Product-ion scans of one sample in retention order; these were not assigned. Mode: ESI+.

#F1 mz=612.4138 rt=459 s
moz: [612.4156,609.2657,389.2475,610.2722,447.2932,233.1761,505.3340,117.0898,175.1348,610.4290,448.3022,189.1631,313.1995,445.2844,336.1489,563.3797,591.2509,269.1208,364.2128,549.2414,572.3842,191.1051]
intensity: [999,586,413,362,303,280,241,196,162,138,134,128,122,113,105,104,101,94,89,86,84,82]

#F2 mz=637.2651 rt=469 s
moz: [635.2852,575.2635,637.2703,389.2495,447.2898,550.2648,363.2675,505.3362,491.2080,331.2093,313.2061,175.1356,260.1636,576.2791,251.1202,577.2457,503.2411,269.1404,506.3342,621.4305,501.2222,563.3769]
intensity: [999,229,192,175,161,156,155,130,109,105,99,73,71,69,68,66,62,59,56,56,55,54]

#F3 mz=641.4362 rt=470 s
moz: [641.4324,447.2936,117.0911,505.3300,423.2810,389.2431,448.2928,233.1742,563.3657,251.1378,363.2621,331.2019,535.4023,175.1302,639.2759,621.4151,638.3966,638.2690,564.3833,311.1530,381.2685,312.1532]
intensity: [999,596,512,504,360,347,345,296,284,279,267,252,247,232,211,197,173,171,167,149,146,145]

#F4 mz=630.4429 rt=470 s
moz: [389.2516,447.2909,175.1353,233.1745,505.3328,563.3814,117.0901,308.1502,390.2549,387.2290,439.3528,331.2050,621.4192,448.2868,445.2823,191.1798,371.2409,627.4245,313.1944,410.2706,291.2169,157.1230]
intensity: [999,868,710,607,511,466,378,280,259,248,233,232,231,207,181,167,164,159,158,148,145,135]

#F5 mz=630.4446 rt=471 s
moz: [389.2531,447.2939,505.3331,563.3764,117.0898,621.4160,175.1319,115.0746,157.1227,448.2936,572.3962,564.3815,255.1499,325.2101,627.4245,506.3439,233.1740,503.3157,215.1286,371.2323,460.2741,125.0586]
intensity: [999,778,647,388,373,306,304,286,253,250,236,178,177,170,170,159,154,152,151,147,146,144]

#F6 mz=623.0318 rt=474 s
moz: [623.0306,540.0058,477.9894,558.0158,475.9937,393.9694,455.9866,415.9730,331.9548,413.9809,541.0095,351.9604,561.2473,287.9461,457.9821,621.2658,478.9914,353.9582,290.9278,309.9501,289.9412,411.9807]
intensity: [999,871,367,320,241,224,204,150,105,105,105,70,66,64,60,59,47,43,42,42,40,38]

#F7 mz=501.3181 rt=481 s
moz: [438.3455,501.3195,439.3517,421.3487,409.3459,440.3577,437.3414,422.3496,149.1329,189.1626,410.3507,401.2225,259.2045,191.1792,95.0858,175.1489]
intensity: [999,868,491,230,124,123,108,94,76,70,64,60,56,53,47,43]

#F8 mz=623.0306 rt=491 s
moz: [623.0334,540.0061,477.9889,558.0153,475.9940,393.9708,455.9882,413.9798,541.0114,415.9738,331.9530,457.9886,351.9597,478.9868,289.9439,333.9503,373.9675,287.9490,190.0513,353.9544,290.9271,269.9371]
intensity: [999,997,390,286,223,206,203,149,128,123,117,106,81,75,67,55,52,52,51,48,47,47]

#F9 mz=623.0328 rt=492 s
moz: [540.0041,623.0293,558.0175,477.9892,393.9709,455.9855,475.9919,413.9769,415.9731,331.9551,541.0092,289.9418,457.9856,351.9588,373.9622,309.9568,333.9469,125.9925,353.9507,290.9286,478.9884,269.9359]
intensity: [999,949,326,316,214,212,172,161,121,108,102,85,77,66,51,49,49,49,48,46,42,42]

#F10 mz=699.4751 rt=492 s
moz: [184.0739,699.4761,447.2929,117.0907,175.1335,389.2523,311.1508,505.3363,563.3762,313.1927,368.2094,233.1725,498.3412,621.4236,697.4619,697.5339,622.4149,293.1387,150.1380,390.2585,403.1256,189.1652]
intensity: [999,980,603,538,477,431,333,289,262,237,210,203,176,146,142,138,135,134,134,130,128,123]

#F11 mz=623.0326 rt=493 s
moz: [540.0072,623.0320,477.9921,558.0162,475.9943,393.9717,455.9853,415.9736,413.9756,331.9532,351.9597,541.0095,289.9434,457.9847,291.9379,352.9457,290.9273,311.9478,287.9491,353.9594,478.9916,274.9312]
intensity: [999,954,434,319,262,253,195,148,129,128,111,93,75,72,55,55,52,51,49,48,47,45]

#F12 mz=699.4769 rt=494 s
moz: [184.0717,403.1096,233.1761,447.2950,336.1400,699.4714,117.0911,505.3293,177.0903,389.2462,563.3781,175.1326,290.1365,697.4060,621.4224,312.1377,401.0978,197.1125,353.0711,391.1092,318.1324,368.2034]
intensity: [999,282,242,222,214,183,164,154,136,131,126,123,121,120,116,115,106,101,91,90,87,87]

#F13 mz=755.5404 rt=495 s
moz: [184.0738,306.1694,260.1631,307.1794,324.1760,362.2072,185.0795,435.2878,138.0903,290.2472,280.1538,649.4855,210.0778,366.2007,305.1540]
intensity: [999,179,101,69,67,59,58,57,53,52,52,52,47,44,40]

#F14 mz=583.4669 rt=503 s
moz: [236.1287,238.1063,254.1378,457.3651,458.3673,237.1300,366.2625,121.1034,208.1313,163.1144,132.1001,162.1341,181.1202,439.3473,239.1046,145.1060,440.3708,123.1160,568.4459,173.1339,97.1014,229.1564]
intensity: [999,525,378,313,179,147,84,69,57,54,53,52,50,46,46,45,45,45,45,44,43,43]

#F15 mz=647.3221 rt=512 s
moz: [647.3228,593.2720,645.4879,592.2676,587.3063,235.1298,281.1404,533.2553,263.1230,534.2596,460.2223,538.3381,475.2643,492.3391,532.2546,587.3848,594.2658,132.1015,588.2932,233.1866,519.2311,149.0620]
intensity: [999,382,260,224,204,185,181,168,122,118,112,100,92,87,75,73,69,67,66,64,61,60]

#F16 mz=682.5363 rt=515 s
moz: [577.4583,381.2753,353.2104,223.1438,423.2884,269.1507,465.3335,363.2645,637.4794,251.1381,578.4598,311.1609,335.1958,382.2786,553.4246,466.3339,441.2975,638.4908,525.3560,239.0923,679.4480,205.1346]
intensity: [999,882,600,581,567,496,450,371,362,349,347,302,290,227,221,188,179,174,142,137,133,131]

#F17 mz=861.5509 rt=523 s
moz: [415.1743,471.2370,527.2995,472.2413,528.3029,416.1775,563.2270,619.2891,581.2365,731.4139,675.3525,163.1123,149.0601,564.2311,219.1741,582.2415,267.1217,529.3078,637.2988,583.3637,676.3555,620.2906]
intensity: [999,776,756,252,239,213,191,152,128,97,92,85,77,70,64,57,55,54,53,50,45,41]

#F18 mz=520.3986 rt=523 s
moz: [250.1437,278.1392,520.3972,191.1066,296.1498,251.1481,232.1341,190.1225,209.1180,408.2748,149.0951,208.1337,163.1094,192.1099]
intensity: [999,190,184,180,168,143,138,117,102,80,71,45,45,40]

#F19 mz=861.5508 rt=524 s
moz: [415.1750,471.2360,527.2994,416.1773,472.2391,528.3009,563.2241,163.1131,675.3520,861.5534,564.2339,149.0605,619.2957,731.4175,378.1860,583.3635,581.2374,323.1836,107.0507,620.2834,676.3519,267.1223]
intensity: [999,827,719,246,235,229,162,153,106,102,90,85,83,83,74,74,56,55,52,51,49,48]

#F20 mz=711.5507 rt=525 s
moz: [308.1488,290.1351,262.1435,309.1526,244.1346,610.4683,280.1567,251.0907,288.1226,306.1339,364.2087,216.1376,382.2230,234.1472,498.3432,368.2040,272.1275,326.1623,711.5451,210.0774]
intensity: [999,258,201,176,148,145,128,124,120,109,102,92,90,72,60,45,45,45,42,40]

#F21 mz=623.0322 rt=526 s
moz: [540.0065,623.0322,477.9896,558.0176,393.9702,475.9932,455.9875,413.9766,331.9536,541.0079,415.9725,457.9810,351.9607,395.9651,289.9437,291.9397,353.9550,478.9845,559.0138,290.9255,245.9366,287.9482]
intensity: [999,997,374,336,248,233,161,145,126,124,121,101,98,59,57,55,53,49,44,43,43,42]

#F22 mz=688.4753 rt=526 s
moz: [688.4752,308.1486,251.0911,628.4540,516.3265,686.4597,576.3478,290.1360,629.4536,244.1330,262.1454,305.1708,309.1538,517.3285,280.1550,577.3541,216.1036,234.1487,216.1358,269.1041,306.1324,572.3927]
intensity: [999,270,259,235,191,112,99,84,82,67,50,45,44,42,35,34,34,34,31,24,21,21]

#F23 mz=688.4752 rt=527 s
moz: [688.4751,628.4512,308.1503,686.4578,576.3513,516.3276,629.4556,244.1311,262.1428,290.1393,280.1581,577.3493,309.1534,245.1333,234.1501,517.3323,404.2019,632.4361,433.2594,251.0865,626.4385,685.4978]
intensity: [999,213,192,184,120,109,80,59,57,51,50,46,36,31,30,29,28,27,26,26,26,26]

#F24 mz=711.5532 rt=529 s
moz: [308.1482,276.2684,290.1383,610.4667,309.1536,262.1399,244.1340,368.2074,498.3423,280.1541,182.0829,326.1599,306.1349,228.0892,364.2117,216.1393,256.0794,711.5542,291.1390,382.2151,288.1195,210.0758]
intensity: [999,361,265,228,213,206,186,161,122,119,94,93,90,89,85,79,77,77,75,74,71,70]

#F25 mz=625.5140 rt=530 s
moz: [622.0275,623.0304,264.1219,540.0065,477.9868,262.1050,282.1315,192.1403,558.0134,265.1227,475.9952,541.0112]
intensity: [999,351,183,134,73,71,55,54,51,47,44,41]

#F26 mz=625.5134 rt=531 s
moz: [622.0290,623.0311,264.1236,540.0057,189.1647,217.1581,282.1349,558.0208,477.9891,190.1230,541.0090,235.1664,175.1467,393.9745,475.9912,455.9854,415.9749]
intensity: [999,315,188,177,105,70,66,65,60,50,50,46,45,43,42,41,41]

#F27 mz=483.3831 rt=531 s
moz: [149.0961,483.3862,423.3618,205.1587,109.1009,121.1007,163.1486,149.1310,219.2123,205.1961,163.1120,137.1317,135.1157,219.1732,177.1632,177.1289,189.1637,187.1472,287.2401,151.1116,175.1472,133.0996]
intensity: [999,851,481,477,434,432,418,379,375,356,267,252,227,221,202,194,191,179,158,151,139,136]

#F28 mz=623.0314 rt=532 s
moz: [540.0068,623.0334,477.9899,558.0161,475.9945,393.9701,455.9882,415.9722,413.9767,331.9542,351.9613,189.1632,541.0118,457.9847,262.1085,289.9461,559.0140,353.9579,175.1501,287.9457,333.9501,349.9637]
intensity: [999,860,428,341,268,237,198,165,153,136,112,98,95,74,66,66,64,62,58,57,56,54]

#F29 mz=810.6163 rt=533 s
moz: [705.5379,305.1483,435.2830,551.3674,323.1626,379.2202,277.1559,417.2734,509.3571,491.3509,436.2858,361.2128,706.5487,547.4124,593.4143,510.3591,421.2385,175.1361,447.2982,362.1623,608.4355,565.4161]
intensity: [999,847,730,575,537,514,430,424,397,373,363,340,316,293,289,250,232,217,211,203,200,199]

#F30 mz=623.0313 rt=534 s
moz: [540.0056,623.0303,477.9893,558.0162,393.9712,475.9932,455.9854,415.9716,331.9543,413.9773,541.0086,289.9424,351.9608,291.9418,457.9796,245.9347,371.9696,559.0181,395.9644,353.9555,329.9583,287.9446]
intensity: [999,980,427,380,264,235,224,166,154,134,110,80,72,68,61,60,59,57,53,52,52,49]

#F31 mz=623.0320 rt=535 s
moz: [540.0056,623.0325,477.9871,558.0165,393.9709,475.9936,455.9857,415.9700,413.9738,541.0078,331.9530,351.9556,457.9818,289.9416,429.3708,559.0204,333.9467,290.9240,395.9656,247.9299,352.9444,353.9507]
intensity: [999,894,380,298,274,261,174,164,150,142,137,94,85,79,71,67,64,61,61,47,46,45]

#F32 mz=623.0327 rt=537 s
moz: [540.0061,623.0305,477.9886,558.0158,475.9947,393.9716,455.9877,413.9775,415.9673,429.3748,331.9532,541.0116,289.9423,430.3745,351.9616,457.9814,165.0909,329.9581,291.9386,353.9573,287.9475,373.9592]
intensity: [999,958,512,391,268,254,217,161,146,128,127,121,114,106,101,73,72,66,59,57,51,48]

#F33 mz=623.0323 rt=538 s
moz: [540.0062,623.0319,477.9887,558.0169,393.9697,475.9925,455.9841,415.9728,541.0073,413.9767,331.9572,289.9442,351.9574,287.9454,457.9809,478.9874,290.9265,353.9570,559.0219]
intensity: [999,969,414,344,239,212,194,153,126,125,116,94,81,71,63,58,56,48,44]

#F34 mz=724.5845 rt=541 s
moz: [335.1971,465.3335,276.2702,336.1976,679.5281,595.4692,377.2466,680.5286,391.2582,277.2704,353.2039,466.3394,259.2455,577.4491,546.5263]
intensity: [999,396,275,227,201,109,103,99,87,86,79,79,48,43,40]

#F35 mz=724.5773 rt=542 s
moz: [276.2697,335.1960,465.3341,391.2592,679.5234,466.3337,722.4811,277.2725,439.3557,336.2008,721.4935,251.1364,595.4836,521.3969,353.2049,567.4078,680.5186,544.5153,259.2454,545.5170,149.0969,377.2447]
intensity: [999,550,429,339,258,255,225,217,188,173,162,157,153,141,138,138,135,126,111,102,101,101]

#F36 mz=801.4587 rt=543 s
moz: [593.2742,533.2513,801.4569,592.2692,594.2798,534.2563,492.1828,493.1762,311.1115,595.2747,472.1434,277.1818,535.2677,309.0976,189.0886,473.1493]
intensity: [999,503,485,399,330,195,118,75,70,66,48,47,45,42,42,41]

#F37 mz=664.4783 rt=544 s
moz: [664.4755,552.3519,278.1417,553.3559,662.4927,440.2268,380.2042,334.1992,492.3330,324.1464,260.1307,234.1474,441.2360,216.1355,436.2770,508.3715,622.0244,372.2576,548.3924,396.2390,390.2703,232.1334]
intensity: [999,575,233,220,207,202,178,153,153,149,109,108,93,79,73,68,67,66,65,63,62,58]

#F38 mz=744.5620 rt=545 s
moz: [267.0864,221.0794,285.1013,276.2682,249.0809,265.0773,341.1645,268.0857,307.0754,195.0069,179.0703,277.1436,167.0563,105.0688,283.0880,163.1489,266.0728,295.1511,189.1678,177.1625,339.1488,299.0619]
intensity: [999,619,467,360,317,306,241,228,189,177,173,146,138,129,120,115,111,108,107,100,100,97]

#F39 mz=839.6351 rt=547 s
moz: [362.1603,380.1721,316.1527,563.2286,436.2306,360.1479,334.1593,381.1724,338.1599,839.6374,363.1602,281.1031,107.0502,290.1779,622.4318,318.1681,344.1592,298.1384,437.2273,564.2235,505.3347,394.2184]
intensity: [999,790,359,335,301,291,274,256,234,199,198,153,148,144,134,133,133,131,130,114,101,95]

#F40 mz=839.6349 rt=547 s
moz: [362.1588,380.1711,436.2301,563.2266,619.2942,316.1538,290.1727,564.2286,334.1637,360.1420,839.6328,163.1107,205.1234,288.1587,344.1474,363.1605,107.0474,320.1508,149.0569,620.3007,338.1581,415.1730]
intensity: [999,760,520,460,458,367,268,255,233,224,222,208,180,179,174,173,165,144,140,134,132,124]

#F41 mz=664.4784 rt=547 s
moz: [664.4807,552.3555,553.3581,440.2292,324.1478,662.4980,278.1394,334.1967,380.2115,492.3355,260.1321,622.0309,242.1186,436.2644,508.3644,306.1309,216.1355,550.3807,441.2346,394.2196,234.1533,362.1982]
intensity: [999,648,271,234,185,172,157,152,151,148,110,105,95,93,92,89,82,73,69,67,64,63]

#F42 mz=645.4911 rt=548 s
moz: [177.0885,193.1194,265.1747,337.2330,309.2012,178.0903]
intensity: [999,302,189,169,136,65]

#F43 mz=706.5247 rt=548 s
moz: [706.5233,594.4011,482.2754,306.1302,439.3607,438.2882,595.3999,483.2772,325.1506,184.0706,333.2048,290.1332,530.3894,324.1398,418.2615,464.2560,436.2680,195.1420,334.1257,451.3239,173.1338,352.1339]
intensity: [999,603,529,368,268,200,197,183,165,164,136,128,124,122,116,115,115,106,106,101,100,95]

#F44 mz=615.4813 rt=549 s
moz: [177.0881,193.1193,337.2329,469.3507,178.0913,309.2027,194.1204]
intensity: [999,460,178,110,104,100,49]

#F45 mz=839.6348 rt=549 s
moz: [362.1612,380.1703,436.2415,360.1405,839.6443,381.1796,288.1588,437.2358,316.1494,344.1487,492.2987,363.1636,298.1475,334.1644,281.0985,290.1809,468.2992,400.2122,338.1640,364.1671,300.1624,378.1441]
intensity: [999,830,310,277,233,184,167,154,149,148,148,143,117,106,104,98,90,75,73,72,69,68]

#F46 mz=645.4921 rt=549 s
moz: [177.0890,286.1445,378.2321,411.3692,265.1812,193.1207,304.1581,190.1254,337.2305,412.3569,406.2237,178.0893,245.1239,309.1975,322.1727,643.5328,226.1224,276.1638,332.2266,360.2244,263.1298,469.3703]
intensity: [999,578,385,380,308,295,288,194,183,141,137,131,130,125,119,118,117,113,101,98,85,76]

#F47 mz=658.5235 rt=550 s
moz: [241.0700,221.0441,169.0477,195.0633,197.0799,223.0611,239.0555,297.1329,151.0770,179.0337,242.0739,222.0487,295.1148,169.0834,224.0647,198.0840,259.0774,149.0627,282.2084,189.1674,371.2020,170.0523]
intensity: [999,552,544,544,415,407,328,297,193,165,146,125,111,98,85,77,76,75,75,67,64,58]

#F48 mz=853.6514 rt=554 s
moz: [334.1652,352.1780,332.1487,335.1686,306.1747,464.2988,288.1632,853.6498,316.1599,350.1643,260.1638,353.1780,593.4201,336.1711,333.1484,394.1831,446.2661,851.6421,304.1530,649.4819]
intensity: [999,432,250,210,192,146,141,125,114,97,95,95,90,77,76,72,54,50,43,41]

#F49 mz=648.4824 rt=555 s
moz: [286.1430,190.1226,304.1544,245.1204,322.1646,287.1478,350.1623,490.3559,276.1585,434.2899,462.2837,378.2301,305.1579,406.2274,648.4745,211.0638,491.3643,323.1746,226.1194,229.0717,176.1103,518.3458]
intensity: [999,705,528,290,272,225,193,192,192,174,143,135,135,133,123,110,98,96,87,77,77,75]

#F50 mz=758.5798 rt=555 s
moz: [276.2669,259.2415,277.2700,300.2882,558.5222,294.2773,576.5292,396.3473,559.5237,247.2419,560.5352,577.5339,738.5884,239.0875,397.3481]
intensity: [999,201,197,163,137,118,84,71,70,61,56,44,41,40,40]

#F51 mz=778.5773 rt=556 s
moz: [778.5771,255.2112,257.2282,776.5321,496.3140,184.0759,524.3139,348.2799,599.5170]
intensity: [999,9,9,8,8,6,6,6,5]

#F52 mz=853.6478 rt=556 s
moz: [334.1664,352.1760,335.1652,350.1588,332.1491,288.1602,306.1740,353.1824,464.2994,853.6369,519.3391,316.1528,333.1518,270.1488,260.1652,242.1498,465.3033,520.3486,307.1707,295.1135,370.1878,593.4228]
intensity: [999,883,284,250,240,211,198,170,150,144,141,118,115,113,91,86,72,68,61,61,60,59]

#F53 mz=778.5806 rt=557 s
moz: [778.5842,496.3286,497.3073,151.1535,348.2962,184.0765,122.1042,776.5131,255.2152,327.2060,262.1469,260.1266,233.1813,133.0984,193.1621,294.2890,446.3584,361.0894,776.5831,111.0848,123.1230,189.1558]
intensity: [999,18,10,10,9,8,8,7,7,7,7,6,6,6,6,6,6,6,6,6,6,6]

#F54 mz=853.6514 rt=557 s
moz: [334.1661,352.1743,306.1729,853.6525,353.1777,316.1571,288.1614,350.1627,335.1669,242.1542,295.1155,519.3383,332.1480,464.2939,304.1566,270.1555,286.1429,593.4140,307.1701,260.1615,351.1602,649.4631]
intensity: [999,963,263,249,203,159,148,148,120,108,100,86,81,80,75,66,65,65,55,50,48,45]

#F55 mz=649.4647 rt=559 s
moz: [649.4643,213.0760,647.4454,537.3379,304.1531,535.3266,590.4515,589.4422,425.2082,211.0615,423.1937,365.1902,135.1149,538.3392,305.1612,240.1398,294.1313,185.0784,312.1424,191.1787,214.0842,235.1642]
intensity: [999,428,277,153,130,102,97,90,79,69,64,57,57,56,53,52,51,48,46,45,41,39]

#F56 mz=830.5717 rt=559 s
moz: [830.5789,334.1642,770.5529,352.1699,771.5511,288.1587,658.4300,306.1728,335.1667,774.5379,353.1910,270.1504,718.4496,828.5609,355.0725,316.1638,710.5406,289.1660,316.1459,271.1505,307.1670,772.5849]
intensity: [999,175,164,115,114,98,80,70,65,62,55,51,48,45,39,37,37,34,32,31,28,28]

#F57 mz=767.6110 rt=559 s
moz: [308.1499,309.1525,306.1346,382.2222,277.1791,666.5297,480.3318,234.1497,262.1444,424.2679,210.0709,368.2136,280.1515,554.3917,326.1697,340.2141,400.2398,288.1293,184.0795,251.0906,275.1618,512.3441]
intensity: [999,290,258,249,241,213,209,141,134,123,106,99,94,92,90,90,90,87,83,81,74,70]

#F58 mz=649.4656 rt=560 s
moz: [649.4650,213.0759,647.4484,589.4439,537.3398,535.3220,477.3194,294.1340,425.2162,365.1977,214.0790,590.4456,231.0833,538.3417,167.0681,195.0643,536.3284,177.0552,194.0485,171.0652,305.1665,478.3264]
intensity: [999,623,369,197,195,189,110,96,80,74,68,60,58,56,41,41,41,35,27,26,25,25]

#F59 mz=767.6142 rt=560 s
moz: [308.1490,666.5311,382.2205,309.1555,277.1766,290.1394,424.2663,306.1342,512.3575,280.1557,251.0886,480.3301,210.0746,312.1444,400.2364,554.4039,442.2791,288.1218,340.2110,326.1555,234.1534,767.6162]
intensity: [999,408,340,200,173,155,140,140,118,111,109,105,104,101,97,92,89,85,83,75,75,75]

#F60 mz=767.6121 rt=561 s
moz: [308.1485,309.1534,290.1371,262.1409,306.1338,326.1591,424.2670,244.1326,666.5244,280.1541,767.6105,382.2208,512.3548,272.1262,288.1227,554.4091,216.1382,234.1490]
intensity: [999,176,163,132,119,116,101,88,86,76,74,61,49,48,44,43,42,41]

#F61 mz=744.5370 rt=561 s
moz: [744.5381,308.1507,684.5185,572.3939,742.5266,632.4111,290.1439,309.1487,262.1418,573.3992,685.5198,305.1733,460.2693,216.1427,633.4150,244.1359,326.1572,461.2720,195.0039,310.1543,288.1302,251.0933]
intensity: [999,246,183,148,146,105,95,66,64,64,63,57,54,45,40,34,32,26,26,24,24,23]

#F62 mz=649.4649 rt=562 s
moz: [647.4473,649.4643,213.0787,535.3227,211.0578,536.3245,589.4517,475.3014,477.3213,537.3500,590.4506,208.1327,647.5129,195.0646,478.3231,587.4257,149.0591,365.1859,423.1934,363.1798,231.0927,167.0661]
intensity: [999,929,725,459,397,250,213,204,196,187,164,130,128,118,111,103,94,88,85,79,78,74]

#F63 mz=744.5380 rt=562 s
moz: [744.5379,308.1495,684.5181,572.3942,632.4175,742.5209,309.1523,685.5181,244.1330,460.2644,305.1680,262.1409,264.2670,216.1406,290.1389,633.4203,573.3972,253.1087,217.1371,363.1714,682.5138,251.0914]
intensity: [999,273,195,127,118,99,80,75,69,60,55,53,40,39,36,34,33,31,30,30,26,25]

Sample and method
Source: Atta texana
Mass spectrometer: maXis
Method: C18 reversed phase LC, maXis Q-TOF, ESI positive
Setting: fungus garden layer B
Material: fungus garden
Extract: dichloromethane-methanol (2:1)
Title: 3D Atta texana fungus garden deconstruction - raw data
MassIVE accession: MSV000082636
